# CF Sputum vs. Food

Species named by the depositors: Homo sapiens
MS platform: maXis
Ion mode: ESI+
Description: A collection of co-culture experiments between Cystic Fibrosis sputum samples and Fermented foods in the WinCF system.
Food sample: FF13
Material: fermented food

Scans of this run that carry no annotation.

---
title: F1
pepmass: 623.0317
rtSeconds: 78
masses: [228.821,276.871,285.124,289.958,328.026,347.037,350.951,365.229,369.997,393.971,413.975,415.959,436.485,446.833,487.282,493.074,608.277,623.025]
heights: [100,54,58,53,54,49,53,61,71,60,52,51,60,51,52,57,50,84]

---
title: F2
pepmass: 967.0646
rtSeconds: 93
masses: [138.093,382.851,428.886,587.013,592.957,665.784,688.642,717.562,758.781,786.540,786.730,795.093,810.864,870.959,893.281,922.016,923.015,924.001]
heights: [15,10,8,9,11,14,13,8,13,13,11,16,10,8,11,100,11,15]

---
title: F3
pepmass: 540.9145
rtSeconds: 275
masses: [152.998,174.097,200.952,202.964,210.067,215.143,313.872,352.946,354.948,374.915,378.825,379.032,381.030,382.041,412.868,435.137,538.914,540.922]
heights: [27,19,29,14,39,18,14,45,60,18,14,63,100,15,15,18,29,33]

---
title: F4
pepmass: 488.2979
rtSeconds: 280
masses: [89.059,119.087,140.948,164.918,178.125,181.167,184.079,190.203,192.929,199.144,266.891,332.955,339.264,413.270,414.276,435.867,472.292,488.295]
heights: [9,10,8,9,10,8,8,11,9,7,9,8,8,15,12,9,9,100]

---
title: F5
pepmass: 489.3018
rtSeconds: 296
masses: [145.109,237.146,275.833,276.725,277.182,292.900,294.941,295.676,310.094,319.255,413.267,414.271,415.271,423.678,470.287,471.296,471.351,489.303]
heights: [25,20,22,23,20,29,20,21,21,20,54,21,30,19,45,42,24,100]

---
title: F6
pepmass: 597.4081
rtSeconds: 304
masses: [132.100,133.101,198.115,199.147,227.140,304.179,319.240,337.250,338.253,412.287,413.283,414.286,430.290,431.297,504.263,505.263,506.271,522.272]
heights: [13,15,17,18,19,12,44,46,22,100,20,13,26,18,71,31,22,14]

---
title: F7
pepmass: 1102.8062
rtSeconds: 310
masses: [356.258,377.950,441.700,538.919,540.911,541.917,542.912,543.917,544.906,560.900,561.902,562.896,563.896,564.894,565.899,566.888,580.903,835.018]
heights: [7,6,6,13,87,24,85,42,13,60,12,100,33,55,12,9,6,7]

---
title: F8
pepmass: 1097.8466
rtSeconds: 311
masses: [325.117,354.958,480.910,532.452,538.916,539.022,539.920,540.914,541.920,542.911,543.913,544.919,555.324,560.896,561.910,562.893,717.167,962.360]
heights: [2,4,2,3,51,6,12,100,25,52,10,5,2,20,4,20,3,3]

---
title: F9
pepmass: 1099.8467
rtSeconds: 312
masses: [272.890,353.970,482.951,538.916,539.921,540.914,541.912,542.910,543.917,544.914,558.885,560.897,561.902,562.894,563.895,564.895,565.898,646.825]
heights: [3,3,4,40,12,100,26,58,17,8,4,34,7,48,7,9,6,3]

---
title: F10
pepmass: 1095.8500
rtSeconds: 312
masses: [346.800,354.954,399.122,422.925,441.205,481.952,531.980,538.916,539.918,540.013,540.610,540.913,541.001,541.915,542.912,543.925,560.898,562.901]
heights: [3,3,3,3,3,3,3,49,11,3,3,100,5,21,44,4,16,7]

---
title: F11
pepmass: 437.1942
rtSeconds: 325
masses: [86.058,98.100,119.085,137.042,190.121,195.108,222.912,240.957,243.098,245.153,303.123,305.119,305.223,306.123,309.153,313.685,367.112,437.200]
heights: [11,12,10,10,12,11,13,12,10,10,10,13,12,11,11,11,10,100]

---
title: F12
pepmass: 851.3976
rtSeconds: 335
masses: [115.030,297.144,313.009,353.230,407.754,437.194,438.199,439.192,447.867,451.272,491.010,524.893,543.096,621.889,663.611,668.911,671.376,673.107]
heights: [8,8,9,9,8,100,15,12,7,7,7,9,9,12,7,8,8,8]

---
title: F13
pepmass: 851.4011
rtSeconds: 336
masses: [113.056,176.067,184.078,377.270,389.401,415.206,417.205,436.672,437.194,438.199,439.202,440.310,440.339,474.146,587.533,599.516,774.837,849.029]
heights: [7,10,7,7,7,7,7,7,100,28,15,8,7,8,7,10,7,8]

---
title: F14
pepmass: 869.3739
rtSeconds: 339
masses: [120.090,205.064,265.065,309.191,368.988,377.277,437.196,438.194,440.193,453.166,454.170,455.156,563.047,596.242,597.048,687.630,714.311,735.208]
heights: [12,12,12,12,14,30,100,24,12,81,27,15,16,12,12,14,12,15]

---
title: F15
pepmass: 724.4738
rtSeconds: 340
masses: [119.086,185.073,214.883,248.310,259.160,288.288,289.285,309.172,437.193,438.195,439.222,440.840,463.007,478.894,495.420,497.210,596.112,638.219]
heights: [8,13,9,8,9,11,8,8,100,65,9,8,8,9,8,11,8,9]

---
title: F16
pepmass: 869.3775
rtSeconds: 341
masses: [208.007,265.069,288.295,377.261,378.275,403.367,409.152,437.192,437.254,453.168,454.171,456.188,493.127,527.282,530.930,593.532,664.036,687.818]
heights: [12,15,21,19,15,17,15,69,15,100,26,13,17,13,14,13,18,15]

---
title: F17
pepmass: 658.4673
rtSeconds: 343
masses: [128.126,162.976,164.915,164.933,167.033,184.128,244.263,245.266,246.983,302.126,339.223,359.180,380.986,437.194,438.192,465.019,480.086,490.887]
heights: [10,8,7,9,8,8,100,27,10,11,7,8,8,10,9,7,9,10]

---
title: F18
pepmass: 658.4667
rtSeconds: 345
masses: [127.037,184.924,203.025,224.178,244.265,245.264,246.273,267.164,268.980,274.073,303.228,386.195,437.198,438.193,505.139,544.760,601.370,632.217]
heights: [7,7,6,6,100,20,6,7,7,7,15,8,13,7,7,7,7,7]

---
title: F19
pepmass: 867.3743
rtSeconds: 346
masses: [184.897,204.092,265.179,338.276,437.202,438.195,453.164,454.178,455.172,515.097,521.251,534.955,538.912,599.971,607.559,609.945,658.158,823.878]
heights: [13,16,15,13,14,14,100,31,22,13,16,14,13,15,16,14,13,13]

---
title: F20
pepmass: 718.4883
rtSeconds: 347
masses: [109.042,184.073,298.867,304.285,304.349,305.289,332.716,339.258,379.819,394.237,410.045,410.198,437.192,438.197,439.151,576.513,577.506,591.051]
heights: [6,21,6,100,8,36,8,7,6,7,7,6,16,7,6,7,12,7]

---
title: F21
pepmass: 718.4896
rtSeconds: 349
masses: [124.119,149.135,184.071,201.127,304.134,304.285,305.263,305.288,306.289,307.192,339.253,355.854,420.138,437.197,526.128,577.522,578.527,681.063]
heights: [7,5,23,5,5,100,5,30,8,6,6,6,5,19,6,12,7,5]

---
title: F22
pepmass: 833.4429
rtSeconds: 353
masses: [59.922,124.999,140.079,184.072,213.978,288.292,296.832,329.050,419.240,437.133,437.194,437.354,438.197,439.202,440.179,453.213,551.123,830.332]
heights: [5,5,5,13,5,5,5,4,10,6,100,5,48,5,5,5,5,5]

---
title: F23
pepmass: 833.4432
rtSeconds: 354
masses: [155.147,184.073,205.090,206.010,251.168,292.179,303.229,304.244,357.178,422.246,437.117,437.194,438.197,439.196,491.191,551.123,575.498,694.795]
heights: [3,13,4,3,3,4,3,3,3,4,3,100,36,4,3,5,6,4]

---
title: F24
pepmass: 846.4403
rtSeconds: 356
masses: [119.085,120.089,135.079,184.072,281.138,309.359,339.242,415.213,416.089,416.212,416.259,423.174,432.236,437.194,648.226,658.372,661.613,662.609]
heights: [48,16,8,5,27,5,5,100,5,19,6,7,17,15,5,5,5,5]

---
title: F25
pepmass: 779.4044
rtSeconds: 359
masses: [119.086,131.072,137.100,158.132,288.288,293.207,303.232,304.234,306.238,310.147,368.214,401.187,413.111,419.201,419.291,435.162,438.193,453.163]
heights: [14,12,12,14,15,17,100,25,12,13,12,16,14,12,13,13,13,18]

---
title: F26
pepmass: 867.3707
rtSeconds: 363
masses: [184.074,276.173,304.272,338.203,395.165,437.201,438.199,450.114,452.325,452.354,453.111,453.168,454.170,455.166,456.177,605.547,608.579,649.574]
heights: [2,2,2,2,2,9,2,2,4,2,2,100,21,12,3,3,2,2]

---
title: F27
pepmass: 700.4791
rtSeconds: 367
masses: [119.083,268.263,269.266,286.274,287.278,288.133,288.288,288.349,289.296,290.290,315.124,321.243,385.075,437.193,438.197,562.987,573.163,661.294]
heights: [7,48,10,100,31,7,48,7,20,7,6,6,7,19,13,6,7,6]

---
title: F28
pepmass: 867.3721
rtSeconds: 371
masses: [437.193,453.169,454.172,455.167,456.174]
heights: [1,100,32,11,4]

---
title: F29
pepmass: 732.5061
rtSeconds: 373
masses: [109.099,119.086,184.075,204.919,240.976,254.288,282.278,300.290,316.321,317.325,318.301,318.779,319.302,320.311,415.213,421.733,437.194,438.195]
heights: [3,10,4,3,3,5,12,18,79,17,100,3,23,3,6,3,17,6]

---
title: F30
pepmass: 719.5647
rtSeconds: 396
masses: [95.087,104.105,112.123,183.890,184.073,184.106,239.235,265.247,282.280,285.107,419.934,437.195,510.236,576.510,577.516,577.587,578.517,679.663]
heights: [11,10,13,11,100,17,20,17,12,11,13,11,12,12,57,11,21,10]

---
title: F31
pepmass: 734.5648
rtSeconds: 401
masses: [47.923,125.003,184.073,185.076,188.101,284.293,301.135,301.180,316.319,321.118,345.114,362.923,417.128,424.881,434.320,473.286,506.244,734.565]
heights: [10,10,100,8,8,8,8,8,12,9,8,9,12,9,9,8,10,8]

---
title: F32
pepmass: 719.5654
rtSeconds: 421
masses: [86.096,123.121,127.111,133.087,175.223,184.073,185.077,308.299,335.212,339.300,385.133,407.180,421.230,575.508,577.520,578.521,579.521,605.543]
heights: [5,4,4,4,4,100,8,3,5,4,4,5,8,3,45,15,4,5]

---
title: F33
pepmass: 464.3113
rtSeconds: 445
masses: [112.075,112.990,121.105,152.060,156.073,166.073,168.072,179.073,180.029,184.071,199.093,215.095,218.958,225.023,279.157,305.209,379.172,464.307]
heights: [26,24,33,26,26,23,23,29,25,56,25,23,23,25,32,23,27,100]

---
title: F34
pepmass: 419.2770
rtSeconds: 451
masses: [112.054,115.068,121.103,132.099,133.105,153.077,157.099,160.101,171.062,184.085,209.121,245.200,264.271,293.138,339.220,365.898,403.318,419.277]
heights: [6,6,6,7,6,7,6,6,8,6,6,6,6,8,6,6,6,100]

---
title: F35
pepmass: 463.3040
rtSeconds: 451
masses: [96.047,111.043,112.048,122.103,127.034,184.072,186.087,199.093,201.107,209.114,215.087,279.065,337.153,353.178,373.227,377.195,379.203,463.304]
heights: [3,4,5,4,3,4,9,11,3,3,4,3,3,3,3,4,3,100]

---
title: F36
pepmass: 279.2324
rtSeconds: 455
masses: [92.057,93.032,95.091,95.118,107.073,118.973,121.028,123.080,125.104,127.073,149.023,150.028,155.011,161.134,180.099,198.094,203.936,220.129]
heights: [4,4,4,5,4,4,25,4,5,4,100,16,4,4,5,4,4,4]

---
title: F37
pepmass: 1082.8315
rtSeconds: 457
masses: [274.096,384.147,485.021,487.278,489.228,512.331,578.598,603.488,723.495,756.552,778.300,779.530,780.546,781.564,782.567,783.565,784.579,939.534]
heights: [5,5,4,4,4,5,5,4,19,4,4,5,10,7,100,46,16,5]

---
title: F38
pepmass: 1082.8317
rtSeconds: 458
masses: [146.992,370.108,385.173,569.254,631.644,723.494,724.492,727.526,741.552,779.529,780.554,781.559,781.618,782.568,783.568,784.572,785.571,797.596]
heights: [6,5,6,5,5,16,7,5,6,6,11,11,11,100,45,16,6,5]

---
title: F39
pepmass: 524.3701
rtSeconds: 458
masses: [104.105,140.091,149.019,155.006,173.102,184.075,184.109,185.077,221.049,268.312,270.315,291.225,301.139,341.312,353.311,375.305,522.351,522.597]
heights: [29,13,11,11,12,68,11,16,12,14,11,13,16,12,12,12,11,100]

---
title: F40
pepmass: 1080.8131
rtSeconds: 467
masses: [86.093,321.239,413.243,466.353,600.482,643.220,687.374,723.502,738.396,741.576,780.552,781.606,782.565,783.567,784.584,786.639,952.531,969.638]
heights: [7,5,5,6,6,5,5,6,5,7,14,8,100,41,13,7,5,5]

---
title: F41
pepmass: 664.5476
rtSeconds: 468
masses: [86.101,100.084,175.102,184.074,264.269,265.276,321.238,321.877,322.242,355.220,365.224,365.267,366.299,366.366,367.302,368.304,502.499,520.506]
heights: [7,7,7,23,31,7,77,8,18,8,8,9,100,10,26,7,11,17]

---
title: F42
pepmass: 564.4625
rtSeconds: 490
masses: [88.075,102.093,119.084,209.078,219.188,237.164,264.270,270.190,270.279,271.282,272.283,321.204,322.205,399.400,547.447,561.487,562.442,564.461]
heights: [5,5,4,10,5,5,6,5,40,12,7,25,7,5,8,6,6,100]

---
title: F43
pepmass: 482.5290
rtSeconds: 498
masses: [112.077,144.043,170.062,173.093,195.136,215.046,215.085,254.285,257.244,269.965,283.040,322.349,323.191,371.275,415.303,451.331,480.435,482.531]
heights: [15,13,19,12,13,14,15,23,13,12,14,14,13,12,12,14,12,100]

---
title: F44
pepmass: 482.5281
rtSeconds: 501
masses: [102.051,105.071,111.111,124.041,158.085,199.099,213.070,223.125,226.245,258.278,264.275,268.307,326.288,376.279,464.516,465.354,466.351,482.528]
heights: [13,13,22,15,15,14,15,13,22,17,15,18,16,13,19,23,17,100]

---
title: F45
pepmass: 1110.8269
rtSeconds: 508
masses: [245.094,462.305,542.225,548.566,640.622,694.931,698.425,706.903,725.565,726.552,740.527,760.568,780.548,781.607,782.564,783.569,784.582,809.590]
heights: [6,6,7,6,7,6,7,6,16,6,6,6,9,6,100,47,13,6]

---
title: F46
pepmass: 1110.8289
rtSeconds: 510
masses: [184.072,198.091,204.086,460.261,703.568,723.497,724.503,725.562,756.544,760.638,780.546,782.571,782.714,783.573,784.570,785.580,808.577,1016.537]
heights: [8,6,7,6,16,9,6,11,12,7,8,100,6,37,20,9,6,6]

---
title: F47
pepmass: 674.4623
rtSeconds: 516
masses: [142.053,151.027,184.073,267.125,268.123,323.185,324.190,345.235,375.263,379.248,395.829,415.175,433.182,472.241,489.248,527.293,528.294,545.314]
heights: [11,12,78,59,15,100,16,16,11,16,12,26,19,12,13,35,16,17]

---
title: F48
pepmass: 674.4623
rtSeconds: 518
masses: [184.072,219.174,220.182,265.270,267.123,268.126,323.184,324.182,325.184,345.243,379.249,415.175,433.186,471.237,472.241,489.245,527.305,545.309]
heights: [70,18,11,11,75,24,100,22,12,12,15,28,26,23,11,17,17,10]

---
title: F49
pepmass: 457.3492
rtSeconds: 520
masses: [95.081,104.067,132.105,140.979,152.057,168.145,170.044,184.083,201.115,205.044,223.078,247.133,298.306,313.277,397.266,412.052,439.343,457.351]
heights: [12,8,9,7,7,8,8,8,6,6,7,10,6,6,6,7,7,100]

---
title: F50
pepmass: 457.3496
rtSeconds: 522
masses: [99.083,106.086,111.118,119.082,121.097,145.082,168.008,187.112,193.123,207.173,207.196,262.254,292.166,350.318,413.377,418.184,455.310,457.351]
heights: [15,15,15,14,15,16,14,14,15,16,14,14,17,16,16,16,20,100]

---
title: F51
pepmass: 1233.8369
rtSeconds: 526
masses: [184.075,186.078,688.793,703.120,703.574,703.721,704.578,705.420,705.580,717.423,757.544,761.566,761.607,782.572,782.742,810.597,825.505,852.491]
heights: [56,12,9,7,100,8,53,8,23,7,7,9,8,10,7,13,7,7]

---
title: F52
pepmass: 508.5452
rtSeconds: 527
masses: [98.986,121.067,130.089,144.145,153.074,159.114,169.038,184.077,197.024,223.108,277.245,282.313,373.308,386.320,459.383,465.294,492.556,508.543]
heights: [18,16,17,14,15,13,14,13,14,18,13,27,14,16,13,15,23,100]

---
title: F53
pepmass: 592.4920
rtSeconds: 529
masses: [83.088,125.099,162.134,175.115,184.071,185.086,211.077,243.106,256.145,270.317,298.308,298.343,299.314,311.313,321.202,325.270,590.483,592.494]
heights: [16,21,15,15,27,19,17,15,15,16,46,18,23,17,41,24,23,100]

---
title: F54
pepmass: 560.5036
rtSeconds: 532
masses: [199.947,237.148,251.216,270.281,272.289,277.182,289.156,291.025,298.314,320.250,423.374,451.886,460.828,475.386,477.182,527.584,558.374,560.502]
heights: [6,7,6,10,6,6,8,7,14,5,9,6,6,6,5,8,5,100]

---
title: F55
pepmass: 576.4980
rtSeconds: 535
masses: [88.077,133.098,140.984,149.138,184.070,190.110,191.120,207.128,219.174,294.221,298.313,299.316,299.344,360.228,398.932,521.478,558.491,576.501]
heights: [15,15,18,15,26,15,14,18,41,15,76,51,14,18,15,15,15,100]

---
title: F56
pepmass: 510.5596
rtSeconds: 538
masses: [110.101,148.091,184.077,219.173,254.283,255.282,256.259,269.315,286.314,303.167,306.896,311.173,312.324,343.288,507.537,508.544,508.569,510.562]
heights: [10,11,20,10,19,11,15,10,17,10,10,11,11,13,11,52,53,100]

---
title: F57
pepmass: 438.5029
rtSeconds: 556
masses: [99.079,126.095,175.005,175.147,181.023,184.073,212.260,244.130,265.256,292.298,294.289,294.316,321.278,327.306,333.318,390.311,436.408,438.502]
heights: [9,9,10,9,10,9,9,10,14,9,11,10,10,9,10,10,10,100]

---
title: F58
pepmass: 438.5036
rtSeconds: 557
masses: [85.076,97.102,122.076,131.088,136.068,184.071,185.132,186.221,196.995,228.054,259.169,270.311,294.309,306.307,377.223,404.365,407.348,438.502]
heights: [10,9,9,9,8,8,10,10,11,9,8,9,17,9,8,8,11,100]

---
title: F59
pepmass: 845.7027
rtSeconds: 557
masses: [124.995,129.167,159.081,184.072,185.077,264.270,305.215,494.565,522.594,523.388,560.500,561.502,644.635,646.646,661.613,760.580,783.577,843.709]
heights: [6,5,5,100,15,9,5,7,8,5,9,5,10,6,14,6,6,7]

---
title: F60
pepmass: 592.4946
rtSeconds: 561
masses: [105.075,123.115,184.041,184.072,219.174,220.178,226.083,228.111,232.171,298.312,327.343,332.263,351.275,453.390,589.450,590.461,590.563,592.493]
heights: [18,20,19,37,84,31,22,19,18,87,23,21,20,30,18,21,18,100]
